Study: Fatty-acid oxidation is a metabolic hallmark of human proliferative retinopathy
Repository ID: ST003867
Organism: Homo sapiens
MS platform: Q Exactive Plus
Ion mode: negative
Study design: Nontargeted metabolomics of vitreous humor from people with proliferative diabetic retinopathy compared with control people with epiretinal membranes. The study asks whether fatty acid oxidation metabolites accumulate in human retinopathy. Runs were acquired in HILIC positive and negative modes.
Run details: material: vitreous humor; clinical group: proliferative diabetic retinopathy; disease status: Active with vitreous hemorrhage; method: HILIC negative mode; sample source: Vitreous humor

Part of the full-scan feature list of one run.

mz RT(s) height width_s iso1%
214.082 207 2.9e5 2 -
174.089 207 5.4e5 5 -
131.083 207 4.6e5 4 -
110.958 207 1.8e5 2 -
223.009 208 2.2e5 6 -
214.079 208 1.7e5 2 -
235.017 208 1.6e5 4 -
116.972 208 1.4e5 2 -
283.265 209 2.6e5 2 -
141.042 209 2.7e5 5 -
133.051 209 2.1e5 2 -
226.027 209 2.0e5 2 -
139.979 210 2.7e5 6 -
212.089 210 1.6e5 5 -
182.013 210 1.4e5 5 -
495.056 210 6.4e5 6 -
145.056 210 3.6e5 3 -
157.123 210 3.4e5 17 -
638.085 210 1.7e5 3 -
86.000 210 1.4e5 3 -
249.047 210 1.3e6 6 -
212.086 210 3.6e5 7 -
719.087 210 3.3e5 6 -
101.072 210 2.2e5 3 -
212.062 210 1.7e5 1 -
555.079 211 1.4e6 6 21
124.007 211 5.6e5 1 -
474.078 211 4.4e5 4 -
141.030 211 4.0e5 4 -
141.001 211 2.5e5 1 -
314.117 211 2.3e5 3 -
212.065 211 3.5e5 11 -
377.056 211 1.6e5 4 -
286.102 211 5.9e5 5 -
446.064 211 3.5e5 5 -
495.303 211 1.7e5 2 -
413.053 211 1.2e6 6 15
167.044 211 1.1e6 6 -
331.050 211 1.1e6 6 -
637.083 211 7.5e5 6 -
477.120 211 4.6e5 4 -
109.041 211 4.4e5 5 -
577.060 211 3.6e5 5 -
559.124 211 3.0e5 4 -
641.127 211 2.5e5 2 -
434.299 211 2.3e5 3 -
295.053 211 2.1e5 1 -
493.318 211 1.8e5 3 -
128.035 212 1.2e6 6 -
395.117 212 5.8e5 4 -
213.049 212 5.5e5 5 -
364.060 212 4.2e5 5 -
146.059 212 4.2e5 6 -
481.318 212 2.1e5 2 -
659.064 212 1.8e5 4 -
450.323 212 1.4e5 3 -
271.055 212 1.4e5 4 -
282.057 212 5.2e5 4 -
74.025 212 3.6e5 4 -
492.286 212 2.5e5 4 -
228.062 212 1.9e5 5 -
392.075 212 4.7e5 6 -
278.154 212 2.2e5 1 -
475.307 212 1.6e5 1 -
332.054 212 1.6e5 5 -
281.062 212 2.1e5 2 -
100.934 212 1.8e5 3 -
250.050 212 1.5e5 4 -
459.312 212 1.5e5 2 -
499.328 213 3.1e5 10 -
75.009 213 2.9e5 4 -
267.090 213 2.2e5 2 -
508.317 213 2.0e5 5 -
114.025 213 1.7e5 3 -
528.066 213 1.5e5 3 -
195.051 213 2.2e5 4 -
599.381 213 1.8e5 2 -
551.359 213 1.9e5 2 -
196.029 214 2.8e5 4 -
188.986 214 1.0e6 6 -
131.071 214 5.1e5 6 -
200.062 214 2.2e5 7 -
595.023 214 1.7e5 3 -
212.062 214 1.4e5 2 -
185.007 214 8.3e5 7 -
195.025 214 4.2e5 31 -
230.039 214 4.0e5 5 -
349.013 214 3.9e5 8 -
103.004 214 3.4e5 6 -
202.049 214 2.3e5 4 -
223.009 214 1.9e5 4 -
214.079 214 1.8e5 2 -
145.051 215 3.4e5 9 -
139.985 215 3.3e5 4 -
126.003 215 2.8e5 3 -
673.030 215 2.4e5 2 -
452.020 215 1.8e5 1 -
356.979 215 1.8e5 1 -
426.076 215 1.7e5 4 -
344.073 215 3.4e5 5 -
513.019 215 2.1e5 3 -
506.302 215 1.5e5 9 -
288.014 215 1.6e5 3 -
208.985 215 1.3e5 3 -
262.070 216 1.5e6 5 12
206.011 216 8.4e5 6 -
131.071 216 5.2e5 4 -
431.016 216 4.5e5 6 -
739.003 216 2.3e5 4 -
731.036 216 2.2e5 4 -
87.009 216 2.0e5 3 -
225.995 216 1.9e5 4 -
83.011 216 1.7e5 6 -
103.040 216 1.4e6 2 -
181.070 216 4.6e5 5 -
448.058 216 2.6e5 5 -
203.029 216 1.9e5 4 -
399.024 216 1.7e5 6 -
157.012 216 1.6e5 4 -
115.997 216 3.0e5 3 -
267.010 216 2.3e5 6 -
390.001 216 1.7e5 3 -
118.059 216 5.3e5 9 -
307.997 216 1.7e5 4 -
530.061 216 1.5e5 3 -
284.052 217 4.6e5 5 -
299.006 217 3.0e5 4 -
366.055 217 2.9e5 4 -
125.024 217 1.4e5 3 -
202.033 217 5.7e5 5 -
146.966 217 4.9e5 5 -
141.041 217 1.9e5 4 -
339.050 217 1.8e5 2 -
126.905 217 1.1e6 5 -
567.029 217 2.8e5 3 -
254.961 217 1.8e5 2 -
141.071 217 4.3e5 41 -
184.098 217 1.8e5 5 -
82.003 217 1.6e5 2 -
141.001 218 2.0e5 4 -
177.047 218 2.0e5 1 -
156.028 218 1.8e5 4 -
514.303 218 1.7e5 2 -
488.287 218 1.6e5 2 -
141.035 218 1.6e5 4 -
212.083 218 2.9e5 2 -
214.079 218 2.1e5 1 -
510.025 218 1.9e5 6 -
139.038 218 3.7e5 2 -
145.014 218 2.0e5 6 -
463.013 218 1.8e5 2 -
142.012 218 1.6e5 4 -
635.360 219 1.9e5 7 -
467.012 219 1.4e5 4 -
510.296 219 1.4e5 2 -
212.084 219 3.5e5 16 -
169.017 219 3.2e5 2 -
523.037 219 2.8e5 13 -
214.079 219 2.1e5 1 -
410.988 219 3.8e5 18 -
212.065 219 3.1e5 3 -
428.023 219 3.0e5 6 -
161.046 219 2.0e5 2 -
605.041 219 1.5e5 1 -
194.057 220 3.8e5 19 -
129.019 220 2.4e5 7 -
661.375 220 1.4e5 6 -
214.082 220 2.2e5 4 -
246.981 220 2.3e5 6 -
144.024 220 2.0e5 2 -
285.047 220 1.7e5 2 -
328.985 220 1.6e5 5 -
124.991 221 1.3e6 4 -
179.056 221 3.3e5 17 -
212.064 221 3.2e5 2 -
385.008 221 2.8e5 11 -
339.050 221 1.4e5 12 -
390.255 221 3.2e5 12 -
188.018 221 2.9e5 6 -
154.947 221 2.2e5 6 -
493.318 221 2.1e5 2 -
142.023 221 5.3e5 5 -
212.086 221 3.8e5 15 -
656.999 221 2.8e5 12 -
235.112 221 2.1e5 9 -
220.065 221 1.7e5 2 -
143.035 221 1.5e5 1 -
439.307 221 2.2e5 2 -
178.087 222 1.7e5 4 -
174.059 222 2.7e5 4 -
183.027 222 1.4e5 6 -
151.007 222 1.4e5 2 -
212.064 222 3.1e5 2 -
619.023 222 2.4e5 2 -
554.372 223 2.0e5 4 -
222.992 223 1.8e5 3 -
303.005 223 2.8e5 8 -
567.028 223 2.6e5 6 -
286.105 223 2.2e5 13 -
102.028 223 1.4e5 5 -
509.313 223 1.4e5 2 -
242.176 223 4.4e5 5 -
101.061 223 1.9e5 4 -
535.328 223 1.8e5 1 -
331.000 223 1.7e5 3 -
317.021 223 2.3e5 9 -
459.313 224 1.5e5 6 -
124.991 224 1.0e6 3 -
94.981 224 1.0e6 11 -
133.051 224 5.1e5 11 -
212.064 224 3.6e5 4 -
211.059 224 3.0e5 11 -
365.223 224 4.4e5 21 -
176.984 224 4.0e5 17 -
253.075 224 4.0e5 20 -
432.265 224 2.0e5 2 -
182.013 224 1.9e5 2 -
250.108 224 1.3e5 2 -
176.039 225 1.8e5 3 -
85.029 225 1.5e5 4 -
468.286 225 4.2e5 25 -
617.350 225 2.3e5 1 -
71.014 225 1.8e5 2 -
205.054 225 1.6e5 2 -
209.073 225 1.5e5 2 -
364.239 225 4.1e5 23 -
551.359 225 1.9e5 1 -
416.270 225 1.7e5 1 -
86.000 225 1.5e5 3 -
406.250 225 1.5e5 2 -
476.339 225 1.4e5 7 -
425.291 226 4.8e5 24 -
303.044 226 3.7e5 4 -
212.066 226 2.9e5 3 -
486.315 226 2.2e5 3 -
136.991 226 1.5e5 1 -
673.378 226 1.4e5 4 -
139.038 226 1.7e6 9 -
512.331 226 4.7e5 23 -
537.343 226 4.3e5 12 18
408.284 226 4.3e5 13 -
225.080 226 3.7e5 21 -
131.083 226 2.9e5 2 -
381.010 226 2.8e5 2 -
385.047 226 2.7e5 1 -
253.021 226 2.3e5 2 -
82.003 226 1.9e5 3 -
254.961 226 1.8e5 3 -
413.003 226 1.7e5 2 -
463.013 226 1.5e5 3 -
186.974 226 5.1e5 18 -
76.970 226 3.7e5 6 -
414.255 226 2.3e5 2 -
391.238 226 1.6e5 6 -
377.056 226 1.4e5 3 -
108.996 226 9.7e5 11 -
183.064 226 6.6e5 7 -
113.036 226 2.6e5 5 -
419.114 226 2.5e5 5 -
195.051 226 2.3e5 13 -
221.041 226 2.2e5 3 -
214.079 226 2.0e5 3 -
526.346 226 1.8e5 6 -
90.986 226 1.6e5 2 -
449.292 227 5.1e5 22 -
494.302 227 5.0e5 24 -
131.083 227 3.5e5 1 -
299.006 227 3.2e5 13 -
656.999 227 2.5e5 2 -
493.318 227 2.1e5 5 -
511.328 227 1.5e6 34 -
485.313 227 8.3e5 24 -
467.302 227 3.3e5 11 -
434.300 227 2.9e5 3 -
543.354 227 2.8e5 4 -
553.338 227 1.7e5 3 -
235.018 227 1.4e5 2 -
257.075 227 1.4e5 3 -
213.049 227 8.1e5 5 -
383.233 227 1.4e5 5 -
174.108 227 2.3e5 4 -
599.381 227 1.7e5 5 -
295.052 227 1.5e5 3 -
501.117 227 1.5e5 2 -
137.024 228 1.1e6 2 -
214.082 228 2.5e5 5 -
117.001 228 1.7e5 1 -
131.046 228 1.5e6 4 -
131.083 228 5.6e5 2 -
435.276 228 2.4e5 3 -
278.154 228 2.1e5 1 -
283.103 228 1.9e5 4 -
255.108 228 1.1e6 8 12
513.055 228 4.3e5 8 -
337.111 228 3.7e5 6 -
142.023 228 4.1e5 3 -
345.107 228 2.7e5 3 -
691.388 228 2.2e5 2 -
114.020 228 1.7e5 2 -
350.053 228 1.5e5 2 -
727.364 228 1.4e5 5 -
212.065 229 3.2e5 3 -
225.036 229 2.1e5 1 -
157.048 229 4.4e5 8 -
141.029 229 3.6e5 2 -
212.055 229 2.0e5 4 -
414.254 229 1.9e5 2 -
489.284 229 1.7e5 3 -
73.029 229 1.4e5 5 -
78.919 229 1.7e6 2 -
263.103 229 1.1e6 5 19
236.065 229 9.5e5 5 8
463.307 229 2.9e5 17 -
482.302 229 1.9e5 3 -
420.265 229 1.8e5 2 -
442.271 229 1.6e5 4 -
311.073 229 1.6e5 2 -
318.068 229 1.5e5 2 -
422.054 229 1.4e5 3 -
595.060 230 2.3e5 3 -
635.360 230 2.1e5 4 -
200.989 230 1.7e5 2 -
495.304 230 1.5e5 3 -
451.307 230 1.4e5 4 -
159.030 230 3.4e5 7 -
289.028 230 3.1e5 9 -
258.047 230 3.0e5 5 -
617.350 230 2.2e5 3 -
340.051 230 1.9e5 2 -
141.044 230 1.5e5 3 -
280.092 230 2.3e5 3 -
130.051 231 6.5e5 4 -
169.017 231 1.7e5 3 -
162.920 231 4.0e5 5 -
141.001 231 1.6e5 6 -
160.922 231 4.3e5 4 -
371.031 231 2.9e5 9 -
93.034 231 2.5e5 4 -
212.089 231 1.7e5 3 -
453.035 231 1.6e5 7 -
230.065 232 4.7e5 5 -
141.006 232 3.9e5 2 -
141.030 232 3.2e5 3 -
187.047 232 2.0e5 5 -
123.006 232 1.8e5 5 -
116.972 232 1.6e6 1 -
217.003 232 1.1e6 37 -
431.053 232 8.6e5 11 -
268.041 232 3.8e5 3 -
350.045 232 3.3e5 3 -
204.948 232 2.9e5 5 -
432.048 232 2.9e5 3 -
246.981 232 2.7e5 10 -
82.003 232 1.8e5 1 -
105.039 232 1.7e5 3 -
177.023 232 1.6e5 3 -
581.044 232 3.5e5 3 -
88.040 232 2.3e5 5 -
336.037 232 2.1e5 3 -
268.049 232 1.8e5 1 -
321.018 232 1.5e5 2 -
663.048 232 1.4e5 2 -
417.037 233 1.6e6 4 13
349.050 233 1.2e6 10 -
100.934 233 2.8e5 3 -
169.048 233 2.5e5 4 -
569.371 233 2.5e5 5 -
293.023 233 2.4e5 3 -
250.108 233 2.0e5 2 -
521.021 233 1.8e5 2 -
190.994 233 1.6e5 3 -
290.024 233 1.5e5 3 -
275.012 233 7.8e5 4 -
193.009 233 5.8e5 5 -
439.019 233 3.4e5 3 -
526.988 233 1.8e5 3 -
216.049 233 9.9e5 5 -
190.933 233 7.8e5 3 -
499.040 233 7.1e5 4 11
297.057 233 6.7e5 5 -
357.016 233 6.2e5 4 -
211.020 233 4.9e5 4 -
207.025 233 3.1e5 2 -
206.946 233 2.8e5 5 -
266.076 233 2.5e5 3 -
267.046 233 1.4e6 10 -
192.931 233 5.5e5 3 -
379.060 233 4.5e5 3 -
461.063 233 2.9e5 3 -
100.497 233 1.9e5 2 -
553.338 233 1.8e5 1 -
285.118 233 1.6e5 1 -
473.265 233 1.6e5 3 -
108.991 234 1.6e5 3 -
256.539 234 1.5e5 2 -
157.012 234 1.0e6 5 -
161.994 234 5.2e5 3 -
125.022 234 3.6e5 3 -
256.532 234 3.4e5 2 -
364.979 234 2.4e5 2 -
